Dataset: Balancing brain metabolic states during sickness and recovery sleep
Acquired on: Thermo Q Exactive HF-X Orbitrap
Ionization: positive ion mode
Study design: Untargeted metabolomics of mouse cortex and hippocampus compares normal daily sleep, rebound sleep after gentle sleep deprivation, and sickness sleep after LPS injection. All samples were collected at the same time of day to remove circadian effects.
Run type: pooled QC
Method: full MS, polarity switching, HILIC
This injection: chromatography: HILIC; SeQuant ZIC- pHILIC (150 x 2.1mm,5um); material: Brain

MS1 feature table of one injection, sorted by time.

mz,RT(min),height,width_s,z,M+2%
212.0891,13.93,4.7e5,26,-,-
116.0706,13.95,5.0e5,19,-,-
132.1019,13.97,2.7e6,9,-,-
176.1161,13.97,4.1e5,12,-,-
184.1303,13.97,3.8e5,11,-,-
130.0975,13.97,3.2e5,13,-,-
184.1239,13.99,9.1e5,12,-,-
176.9531,14.01,6.6e5,7,-,-
352.9470,14.05,4.3e5,26,-,-
158.9606,14.06,3.3e6,106,-,-
98.9841,14.06,1.5e6,8,-,-
176.9518,14.06,8.4e5,10,-,-
212.0701,14.06,3.6e5,11,-,-
193.9930,14.06,3.4e5,29,-,-
193.9756,14.06,3.0e5,9,-,-
176.9675,14.08,8.9e5,8,-,-
352.9227,14.08,5.3e5,34,-,-
212.0896,14.08,3.9e5,27,-,-
352.8814,14.08,3.1e5,11,-,-
122.0811,14.10,2.9e6,17,-,-
136.0618,14.10,2.2e6,6,-,-
176.9668,14.10,1.0e6,21,-,-
352.9223,14.10,5.4e5,30,-,-
193.9927,14.10,3.9e5,22,-,-
135.1016,14.14,2.3e6,8,-,-
352.9883,14.16,3.2e5,25,-,-
104.0705,14.18,5.2e6,13,-,-
122.0812,14.18,2.5e6,3,-,-
130.0499,14.18,2.4e6,11,-,-
176.9784,14.18,3.1e5,9,-,-
176.9909,14.20,7.3e5,7,-,-
132.1019,14.21,2.5e6,18,-,-
176.9527,14.21,7.8e5,7,-,-
171.1128,14.23,2.7e6,164,-,-
176.9898,14.29,8.1e5,7,-,-
198.9531,14.31,3.8e6,146,-,-
98.9841,14.31,1.4e6,19,-,-
352.9471,14.31,3.8e5,25,-,-
114.0662,14.33,3.6e6,56,-,-
122.0811,14.33,3.4e6,24,-,-
135.1015,14.33,3.3e6,9,-,-
130.0498,14.33,2.8e6,8,-,-
124.0869,14.33,1.9e6,8,-,-
176.9525,14.35,7.8e5,12,-,-
135.1015,14.42,2.5e6,8,-,-
124.0869,14.42,1.6e6,13,-,-
212.0891,14.42,4.8e5,20,-,-
193.9928,14.42,4.0e5,26,-,-
194.0196,14.42,3.1e5,13,-,-
176.9910,14.44,8.1e5,10,-,-
136.0618,14.50,2.1e6,28,-,-
98.9841,14.50,1.5e6,19,-,-
176.9769,14.50,6.2e5,13,-,-
132.1019,14.51,2.4e6,16,-,-
176.9897,14.51,7.7e5,6,-,-
352.9476,14.51,4.5e5,83,-,-
352.9874,14.51,3.2e5,18,-,-
178.9753,14.53,1.3e6,91,-,-
135.1015,14.59,2.6e6,13,-,-
176.9512,14.61,6.5e5,11,-,-
122.0811,14.63,2.9e6,13,-,-
124.0869,14.63,1.7e6,30,-,-
176.9899,14.63,8.3e5,12,-,-
411.9174,14.66,3.9e5,112,-,-
213.0947,14.66,3.2e5,83,-,-
176.9669,14.68,8.9e5,19,-,-
176.9517,14.68,8.3e5,6,-,-
352.8807,14.68,3.7e5,52,-,-
212.0696,14.68,3.6e5,46,-,-
193.9924,14.70,3.4e5,17,-,-
726.8303,14.72,5.2e5,105,-,-
132.1019,14.76,2.3e6,15,-,-
176.9913,14.78,6.3e5,12,-,-
176.9740,14.80,1.5e6,7,-,-
176.9668,14.80,7.6e5,28,-,-
176.9780,14.80,4.4e5,17,-,-
212.0892,14.85,4.4e5,20,-,-
176.9757,14.87,8.7e5,100,-,-
132.0767,14.89,1.9e6,5,-,-
212.1010,14.89,4.1e5,93,-,-
194.0030,14.89,3.3e5,90,-,-
212.1212,14.89,2.8e5,8,-,-
128.1069,14.91,1.7e6,16,-,-
135.1015,14.93,2.6e6,11,-,-
193.9928,14.93,3.3e5,24,-,-
104.0705,14.96,5.9e6,27,-,-
122.0811,14.96,3.0e6,16,-,-
132.1019,14.96,2.6e6,8,-,-
136.0618,14.96,2.4e6,26,-,-
152.1281,14.96,1.6e6,67,-,-
212.0896,14.98,4.8e5,18,-,-
193.9931,14.98,3.9e5,18,-,-
130.0499,15.00,2.7e6,48,-,-
552.8444,15.00,2.1e6,117,-,-
728.8063,15.00,9.3e5,107,-,-
394.8910,15.00,8.1e5,208,-,-
214.9270,15.00,4.8e5,112,-,-
98.9841,15.02,1.3e6,23,-,-
193.9930,15.02,3.5e5,23,-,-
212.0896,15.06,4.7e5,21,-,-
